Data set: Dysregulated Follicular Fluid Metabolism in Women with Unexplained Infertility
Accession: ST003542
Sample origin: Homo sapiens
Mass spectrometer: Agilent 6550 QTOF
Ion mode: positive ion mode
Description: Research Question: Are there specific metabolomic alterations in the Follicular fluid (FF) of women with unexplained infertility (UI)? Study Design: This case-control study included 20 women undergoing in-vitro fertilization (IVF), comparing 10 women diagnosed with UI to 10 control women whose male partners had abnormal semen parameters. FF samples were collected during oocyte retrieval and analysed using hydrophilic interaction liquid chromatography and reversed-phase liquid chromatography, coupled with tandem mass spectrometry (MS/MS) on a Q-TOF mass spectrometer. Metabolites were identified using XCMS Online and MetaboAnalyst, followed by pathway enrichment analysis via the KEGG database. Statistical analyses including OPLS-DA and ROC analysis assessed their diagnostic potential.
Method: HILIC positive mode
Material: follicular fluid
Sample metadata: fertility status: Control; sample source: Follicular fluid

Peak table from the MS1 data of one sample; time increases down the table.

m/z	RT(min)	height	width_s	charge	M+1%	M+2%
367.2344	5.47	1.8e3	32	-	-	-
563.3611	5.54	8.5e3	52	-	-	-
126.1007	5.54	8.4e3	47	-	-	-
252.1600	5.54	8.2e3	39	-	-	-
526.3337	5.54	8.0e3	40	1	35	-
384.2597	5.54	7.9e3	39	1	37	-
605.3735	5.54	7.9e3	52	-	-	-
126.1262	5.54	7.7e3	47	-	-	-
147.1591	5.54	7.6e3	39	-	-	-
441.2714	5.54	6.6e3	56	1	28	40
521.3236	5.54	6.6e3	52	-	-	-
112.1108	5.54	6.5e3	48	-	-	-
425.2888	5.54	6.2e3	44	-	-	-
636.4146	5.54	5.9e3	47	1	39	-
676.4098	5.54	5.7e3	48	-	-	-
451.2997	5.54	5.3e3	52	1	33	-
413.2679	5.54	5.3e3	44	-	-	-
648.4145	5.54	5.2e3	52	1	55	-
212.8401	5.54	5.1e3	40	-	-	-
129.1371	5.54	5.1e3	48	-	-	-
489.2790	5.54	5.1e3	35	-	-	-
622.3976	5.54	5.0e3	40	-	-	-
114.0649	5.54	4.9e3	22	-	-	-
640.4119	5.54	4.8e3	39	1	46	-
711.4408	5.54	4.7e3	16	-	-	-
203.1482	5.54	4.6e3	21	-	-	-
719.4514	5.54	4.5e3	35	-	-	-
540.3527	5.54	4.4e3	66	-	-	-
470.3420	5.54	4.4e3	44	-	-	-
467.2951	5.54	4.4e3	55	-	-	-
532.3217	5.54	4.3e3	48	-	-	-
510.3358	5.54	4.2e3	47	-	-	-
603.3586	5.54	4.2e3	31	-	-	-
484.3077	5.54	4.2e3	40	-	-	-
619.3492	5.54	4.0e3	48	-	-	-
349.0795	5.54	3.9e3	34	-	-	-
131.1161	5.54	3.9e3	16	-	-	-
691.4554	5.54	3.8e3	48	-	-	-
130.1327	5.54	3.8e3	43	-	-	-
299.2142	5.54	3.8e3	48	-	-	-
524.3507	5.54	3.8e3	43	-	-	-
581.3731	5.54	3.7e3	47	-	-	-
606.3889	5.54	3.7e3	43	-	-	-
575.3617	5.54	3.6e3	52	-	-	-
595.3891	5.54	3.6e3	55	-	-	-
300.3342	5.54	3.4e3	26	-	-	-
313.2305	5.54	3.3e3	66	-	-	-
762.4914	5.54	3.3e3	52	-	-	-
677.4318	5.54	3.3e3	27	-	-	-
346.2893	5.54	3.1e3	52	-	-	-
638.4284	5.54	3.0e3	51	-	-	-
725.4604	5.54	3.0e3	32	-	-	-
610.3997	5.54	3.0e3	43	-	-	-
666.4269	5.54	3.0e3	59	-	-	-
355.2497	5.54	2.9e3	27	-	-	-
646.3989	5.54	2.9e3	48	-	-	-
114.1012	5.54	2.9e3	44	-	-	-
619.3874	5.54	2.9e3	82	-	-	-
489.3130	5.54	2.8e3	65	-	-	-
564.3506	5.54	2.7e3	96	-	-	-
662.4293	5.54	2.7e3	47	-	-	-
747.4425	5.54	2.7e3	52	-	-	-
566.3723	5.54	2.6e3	43	-	-	-
409.2956	5.54	2.6e3	48	-	-	-
459.3020	5.54	2.6e3	70	-	-	-
411.2726	5.54	2.5e3	27	-	-	-
513.3897	5.54	2.5e3	52	-	-	-
423.2262	5.54	2.5e3	43	-	-	-
321.1617	5.54	2.5e3	35	-	-	-
274.2700	5.54	2.4e3	37	-	-	-
578.3779	5.54	2.4e3	35	-	-	-
111.0896	5.54	2.3e3	32	-	-	-
731.4506	5.54	2.3e3	39	-	-	-
733.4640	5.54	2.2e3	47	-	-	-
561.3492	5.54	2.1e3	18	-	-	-
555.3959	5.54	2.1e3	34	-	-	-
653.4433	5.54	2.0e3	30	-	-	-
476.3026	5.54	2.0e3	44	-	-	-
438.2797	5.54	2.0e3	43	-	-	-
735.4403	5.54	2.0e3	35	-	-	-
342.2943	5.54	2.0e3	48	-	-	-
525.3464	5.54	2.0e3	32	-	-	-
568.3514	5.54	1.9e3	31	-	-	-
413.3310	5.54	1.7e3	53	-	-	-
512.3521	5.61	8.8e3	44	1	39	-
205.1160	5.61	7.7e3	24	-	-	-
583.3906	5.61	7.3e3	39	1	44	-
391.1964	5.61	7.2e3	44	-	-	-
565.3779	5.61	6.6e3	48	-	-	-
218.1952	5.61	6.5e3	43	-	-	-
311.2122	5.61	6.4e3	44	-	-	-
705.4365	5.61	5.9e3	58	-	-	-
551.3609	5.61	5.7e3	39	-	-	-
332.2731	5.61	5.7e3	47	-	-	-
539.3645	5.61	5.5e3	44	-	-	-
541.3752	5.61	5.4e3	48	-	-	-
563.4973	5.61	5.4e3	18	-	-	-
683.4528	5.61	4.9e3	30	-	-	-
218.1109	5.61	4.8e3	16	-	-	-
654.4276	5.61	4.6e3	39	-	-	-
553.3760	5.61	4.5e3	44	-	-	-
480.3236	5.61	4.4e3	34	-	-	-
695.4531	5.61	4.1e3	26	-	-	-
421.2073	5.61	4.0e3	44	-	-	-
263.1028	5.61	4.0e3	32	-	-	-
308.1608	5.61	4.0e3	60	-	-	-
612.4126	5.61	3.9e3	39	-	-	-
624.4135	5.61	3.8e3	43	-	-	-
270.1891	5.61	3.7e3	39	-	-	-
158.0608	5.61	3.7e3	39	-	-	-
251.0318	5.61	3.6e3	37	-	-	-
709.4655	5.61	3.5e3	37	-	-	-
352.1840	5.61	3.4e3	43	-	-	-
697.4665	5.61	3.3e3	34	-	-	-
679.4533	5.61	3.2e3	25	-	-	-
620.4192	5.61	3.1e3	52	-	-	-
506.3419	5.61	3.0e3	56	-	-	-
366.2546	5.61	3.0e3	43	-	-	-
453.3172	5.61	3.0e3	32	-	-	-
129.1008	5.61	3.0e3	37	-	-	-
169.0929	5.61	3.0e3	18	-	-	-
456.3326	5.61	3.0e3	39	-	-	-
626.4283	5.61	2.9e3	39	-	-	-
652.4126	5.61	2.9e3	44	-	-	-
439.3031	5.61	2.9e3	24	-	-	-
256.1727	5.61	2.9e3	51	-	-	-
112.0749	5.61	2.8e3	27	-	-	-
407.1921	5.61	2.8e3	48	-	-	-
383.3199	5.61	2.7e3	56	-	-	-
282.1876	5.61	2.7e3	48	-	-	-
175.0883	5.61	2.6e3	27	-	-	-
533.3362	5.61	2.6e3	67	-	-	-
307.1652	5.61	2.5e3	151	-	-	-
668.4382	5.61	2.5e3	43	-	-	-
143.1159	5.61	2.4e3	22	-	-	-
667.4520	5.61	2.3e3	32	-	-	-
446.3507	5.61	2.3e3	18	-	-	-
525.3894	5.61	2.2e3	56	-	-	-
430.3568	5.61	2.0e3	27	-	-	-
723.4787	5.61	2.0e3	31	-	-	-
424.2605	5.61	2.0e3	30	-	-	-
475.3052	5.61	1.9e3	21	-	-	-
596.4108	5.61	1.9e3	33	-	-	-
356.2320	5.61	1.9e3	27	-	-	-
328.2784	5.68	8.9e3	52	1	22	-
169.1414	5.68	7.5e3	39	-	-	-
185.1373	5.68	7.4e3	48	-	-	-
405.2124	5.68	7.3e3	48	-	-	-
385.2988	5.68	6.7e3	48	-	-	-
190.2002	5.68	6.6e3	47	-	-	-
468.3303	5.68	6.5e3	48	-	-	-
282.1171	5.68	6.0e3	16	-	-	-
399.3146	5.68	5.7e3	52	-	-	-
437.2857	5.68	5.2e3	48	-	-	-
297.1447	5.68	5.0e3	34	-	-	-
196.8668	5.68	4.9e3	22	-	-	-
128.1163	5.68	4.4e3	43	-	-	-
492.3229	5.68	3.9e3	48	-	-	-
150.0755	5.68	3.9e3	16	-	-	-
224.1291	5.68	3.8e3	24	-	-	-
393.2126	5.68	3.3e3	60	-	-	-
297.2355	5.68	3.3e3	56	-	-	-
295.2175	5.68	2.8e3	43	-	-	-
283.1280	5.68	2.8e3	18	-	-	-
116.1058	5.68	2.7e3	22	-	-	-
273.2367	5.68	2.5e3	61	-	-	-
419.2281	5.68	2.5e3	47	-	-	-
338.2612	5.68	2.5e3	56	-	-	-
523.3700	5.68	2.4e3	24	-	-	-
275.1026	5.68	2.4e3	30	-	-	-
381.3035	5.68	2.4e3	44	-	-	-
717.4411	5.68	2.3e3	48	-	-	-
268.1711	5.68	2.3e3	29	-	-	-
348.1912	5.68	2.2e3	22	-	-	-
284.2156	5.68	2.2e3	47	-	-	-
433.2076	5.68	2.1e3	35	-	-	-
482.3115	5.68	2.1e3	35	-	-	-
189.1684	5.68	1.9e3	22	-	-	-
387.3141	5.68	1.9e3	56	-	-	-
256.2251	5.68	1.8e3	29	-	-	-
207.1832	5.74	8.3e3	100	-	-	-
233.2422	5.74	8.2e3	55	-	-	-
199.1532	5.74	7.7e3	48	-	-	-
347.3204	5.74	7.6e3	39	-	-	-
261.2367	5.74	6.8e3	39	-	-	-
440.3391	5.74	6.6e3	35	1	27	-
371.3199	5.74	6.2e3	39	-	-	-
357.3047	5.74	6.0e3	39	-	-	-
375.3151	5.74	5.5e3	34	-	-	-
322.1757	5.74	5.3e3	44	-	-	-
257.2431	5.74	5.2e3	52	-	-	-
286.2681	5.74	5.2e3	43	-	-	-
332.1602	5.74	4.9e3	39	-	-	-
276.2841	5.74	4.7e3	34	-	-	-
265.1185	5.74	4.7e3	39	-	-	-
418.3568	5.74	4.5e3	30	-	-	-
318.2940	5.74	4.0e3	39	-	-	-
442.3563	5.74	3.9e3	43	-	-	-
428.3407	5.74	3.8e3	39	-	-	-
389.3309	5.74	3.8e3	37	-	-	-
293.1496	5.74	3.7e3	51	-	-	-
138.0902	5.74	3.7e3	43	-	-	-
564.3609	5.74	3.4e3	17	-	-	-
346.1759	5.74	3.3e3	52	-	-	-
283.1603	5.74	3.2e3	17	-	-	-
663.4526	5.74	3.1e3	16	-	-	-
209.1738	5.74	3.0e3	43	-	-	-
327.2608	5.74	2.9e3	48	-	-	-
300.2834	5.74	2.8e3	44	-	-	-
554.4164	5.74	2.8e3	39	-	-	-
400.3463	5.74	2.7e3	30	-	-	-
275.2530	5.74	2.7e3	44	-	-	-
482.3496	5.74	2.7e3	64	-	-	-
526.4237	5.74	2.7e3	30	-	-	-
485.3975	5.74	2.6e3	20	-	-	-
390.3621	5.74	2.5e3	34	-	-	-
414.3610	5.74	2.4e3	24	-	-	-
452.3384	5.74	2.2e3	39	-	-	-
471.3818	5.74	2.2e3	20	-	-	-
437.2393	5.74	2.2e3	24	-	-	-
499.3736	5.74	2.1e3	39	-	-	-
289.1197	5.74	2.1e3	30	-	-	-
426.3614	5.74	1.7e3	24	-	-	-
369.3032	5.83	7.9e3	44	1	28	-
538.3604	5.83	6.6e3	17	-	-	-
242.1271	5.83	5.0e3	39	-	-	-
606.3997	5.83	4.6e3	21	-	-	-
483.3818	5.83	4.5e3	35	-	-	-
412.3451	5.83	4.5e3	35	-	-	-
655.4421	5.83	4.4e3	24	-	-	-
511.3730	5.83	4.0e3	35	-	-	-
291.1342	5.83	3.7e3	44	-	-	-
340.2774	5.83	3.7e3	78	-	-	-
411.3133	5.83	3.7e3	44	-	-	-
368.2714	5.83	3.5e3	48	-	-	-
362.1705	5.83	3.5e3	44	-	-	-
454.3554	5.83	3.3e3	48	-	-	-
249.0743	5.83	3.3e3	21	-	-	-
341.3093	5.83	2.7e3	39	-	-	-
582.4055	5.83	2.4e3	29	-	-	-
403.1980	5.83	2.3e3	30	-	-	-
497.3974	5.83	2.2e3	39	-	-	-
589.3753	5.83	1.9e3	39	-	-	-
369.1708	5.88	8.9e3	13	-	-	-
634.3995	5.88	8.7e3	52	-	-	-
662.3939	5.88	7.9e3	48	1	43	-
164.9200	5.88	7.1e3	17	-	-	-
592.3628	5.88	6.0e3	56	-	-	-
677.4394	5.88	4.3e3	23	-	-	-
462.2329	5.88	3.2e3	39	-	-	-
251.1346	5.88	2.8e3	17	-	-	-
227.9524	6.03	3.0e3	49	-	-	-
872.8257	6.03	2.3e3	36	-	-	-
839.3345	6.03	7.0e2	21	-	-	-
332.1754	6.13	8.1e3	32	-	-	-
499.8996	6.13	1.2e3	31	-	-	-
908.8220	6.13	8.1e2	31	-	-	-
432.9138	6.13	7.8e2	31	-	-	-
873.3264	6.22	8.3e2	21	-	-	-
176.0635	6.31	6.5e3	21	-	-	-
294.9358	6.31	5.5e3	49	-	-	-
138.0530	6.39	3.1e3	70	-	-	-
478.2859	6.39	2.0e3	16	-	-	-
228.9528	6.39	1.1e3	31	-	-	-
499.8157	6.39	1.1e3	31	-	-	-
520.3204	6.48	9.0e3	32	-	-	-
255.2246	6.48	8.5e3	25	-	-	-
369.3023	6.48	8.5e3	20	-	-	-
241.0941	6.48	7.3e3	15	-	-	-
440.3388	6.48	6.3e3	20	-	-	-
397.2975	6.48	6.0e3	29	-	-	-
634.3984	6.48	5.3e3	29	-	-	-
175.1058	6.48	4.7e3	45	-	-	-
498.3387	6.48	4.5e3	24	-	-	-
243.2265	6.48	3.5e3	25	-	-	-
340.2765	6.48	2.6e3	25	-	-	-
383.3181	6.48	2.0e3	15	-	-	-
646.3963	6.48	1.4e3	20	-	-	-
381.3028	6.48	1.3e3	20	-	-	-
164.9218	6.56	8.2e3	27	-	-	-
427.3018	6.56	7.2e3	20	-	-	-
354.2555	6.56	7.0e3	32	-	-	-
212.1832	6.56	4.4e3	40	-	-	-
468.3333	6.56	3.8e3	25	-	-	-
425.2910	6.56	2.7e3	40	-	-	-
569.3741	6.56	2.6e3	25	-	-	-
132.9851	6.56	2.4e3	20	-	-	-
300.8928	6.56	2.3e3	24	-	-	-
436.8665	6.56	2.2e3	20	-	-	-
504.8534	6.56	2.1e3	24	-	-	-
708.8135	6.56	2.1e3	20	-	-	-
200.1847	6.56	2.0e3	20	-	-	-
411.3129	6.56	2.0e3	20	-	-	-
368.8798	6.56	1.9e3	20	-	-	-
640.8262	6.56	1.9e3	20	-	-	-
572.8406	6.56	1.8e3	24	-	-	-
776.8009	6.56	1.8e3	20	-	-	-
406.2421	6.64	6.7e3	30	-	-	-
167.0293	6.64	6.6e3	26	-	-	-
268.1716	6.64	6.1e3	24	-	-	-
311.2133	6.64	5.9e3	26	-	-	-
240.1780	6.64	5.4e3	35	-	-	-
313.2311	6.64	3.8e3	24	-	-	-
270.1891	6.64	3.8e3	24	-	-	-
254.1939	6.64	3.6e3	26	-	-	-
256.1736	6.64	3.5e3	24	-	-	-
297.2362	6.64	3.0e3	30	-	-	-
282.1879	6.64	2.9e3	17	-	-	-
368.2719	6.64	2.8e3	22	-	-	-
213.1689	6.64	2.7e3	24	-	-	-
384.2625	6.64	2.7e3	30	-	-	-
186.9095	6.64	2.5e3	22	-	-	-
271.2207	6.64	2.4e3	27	-	-	-
285.2358	6.64	2.3e3	30	-	-	-
366.2555	6.64	2.1e3	22	-	-	-
437.2878	6.64	1.8e3	24	-	-	-
339.2041	6.70	8.2e3	24	-	-	-
287.2414	6.70	8.2e3	20	-	-	-
491.2950	6.70	7.6e3	24	-	-	-
199.1531	6.70	7.4e3	27	-	-	-
407.2265	6.70	7.2e3	23	-	-	-
523.3263	6.70	6.9e3	20	-	-	-
492.2460	6.70	6.2e3	24	-	-	-
146.0795	6.70	6.0e3	23	-	-	-
460.2523	6.70	5.8e3	20	-	-	-
377.2178	6.70	5.8e3	30	-	-	-
410.2412	6.70	5.8e3	20	-	-	-
457.2346	6.70	5.7e3	20	-	-	-
242.1947	6.70	4.9e3	32	-	-	-
461.2146	6.70	4.7e3	15	-	-	-
301.1337	6.70	4.7e3	26	-	-	-
266.1567	6.70	4.6e3	17	-	-	-
360.1535	6.70	4.4e3	20	-	-	-
449.2514	6.70	4.3e3	15	-	-	-
228.1795	6.70	4.2e3	54	-	-	-
325.2298	6.70	3.6e3	21	-	-	-
299.2155	6.70	3.4e3	30	-	-	-
408.2587	6.70	3.1e3	21	-	-	-
245.1835	6.70	3.1e3	17	-	-	-
227.1840	6.70	2.9e3	20	-	-	-
356.2738	6.70	2.6e3	27	-	-	-
396.2642	6.70	2.6e3	30	-	-	-
374.1688	6.70	2.6e3	17	-	-	-
563.2842	6.70	2.4e3	17	-	-	-
280.1697	6.70	2.3e3	20	-	-	-
439.3078	6.70	1.9e3	22	-	-	-
104.0691	6.76	9.0e3	20	-	-	-
450.2344	6.76	8.6e3	30	-	-	-
531.2887	6.76	8.4e3	20	1	38	-
203.0504	6.76	8.3e3	20	-	-	-
545.2678	6.76	8.0e3	20	1	34	-
564.3144	6.76	7.6e3	20	1	39	-
435.2335	6.76	7.6e3	15	-	-	-
365.2176	6.76	7.2e3	32	-	-	-
433.2063	6.76	7.1e3	35	-	-	-
562.3316	6.76	6.8e3	24	-	-	-
578.3273	6.76	6.5e3	20	-	-	-
488.2473	6.76	6.2e3	20	-	-	-
431.1939	6.76	5.8e3	20	-	-	-
559.2842	6.76	5.3e3	20	-	-	-
504.2431	6.76	5.2e3	20	-	-	-
182.0790	6.76	5.1e3	15	-	-	-
447.1850	6.76	4.8e3	20	-	-	-
445.2039	6.76	4.5e3	20	-	-	-
157.0951	6.76	4.3e3	24	-	-	-
450.2675	6.76	4.2e3	15	-	-	-
417.2106	6.76	4.1e3	35	-	-	-
128.0690	6.76	4.0e3	17	-	-	-
574.3303	6.76	4.0e3	20	-	-	-
652.4191	6.76	3.4e3	21	-	-	-
144.0620	6.76	3.3e3	42	-	-	-
592.3390	6.76	3.2e3	15	-	-	-
502.2267	6.76	3.2e3	15	-	-	-
630.3210	6.76	3.1e3	15	-	-	-
489.2790	6.76	3.1e3	24	-	-	-
222.1063	6.76	3.0e3	18	-	-	-
409.2443	6.76	3.0e3	20	-	-	-
516.2415	6.76	2.7e3	15	-	-	-
197.1354	6.76	2.6e3	30	-	-	-
606.3210	6.76	2.6e3	15	-	-	-
296.1670	6.76	2.6e3	15	-	-	-
352.8931	6.76	2.2e3	32	-	-	-
616.3371	6.76	2.1e3	15	-	-	-
532.3186	6.76	2.1e3	30	-	-	-
617.3707	6.76	1.7e3	30	-	-	-
619.3513	6.83	8.8e3	15	1	43	-
452.2500	6.83	8.7e3	23	-	-	-
265.1185	6.83	8.4e3	27	-	-	-
618.3211	6.83	7.9e3	15	-	-	-
281.1494	6.83	7.8e3	22	-	-	-
602.3251	6.83	7.8e3	15	-	-	-
525.3012	6.83	7.8e3	54	-	-	-
580.3420	6.83	7.6e3	51	-	-	-
661.3621	6.83	7.4e3	15	-	-	-
143.0797	6.83	7.3e3	14	-	-	-
185.1372	6.83	7.3e3	32	-	-	-
169.1423	6.83	7.3e3	32	-	-	-
497.3055	6.83	7.3e3	54	-	-	-
362.1693	6.83	6.9e3	32	1	24	-
633.3672	6.83	6.5e3	20	-	-	-
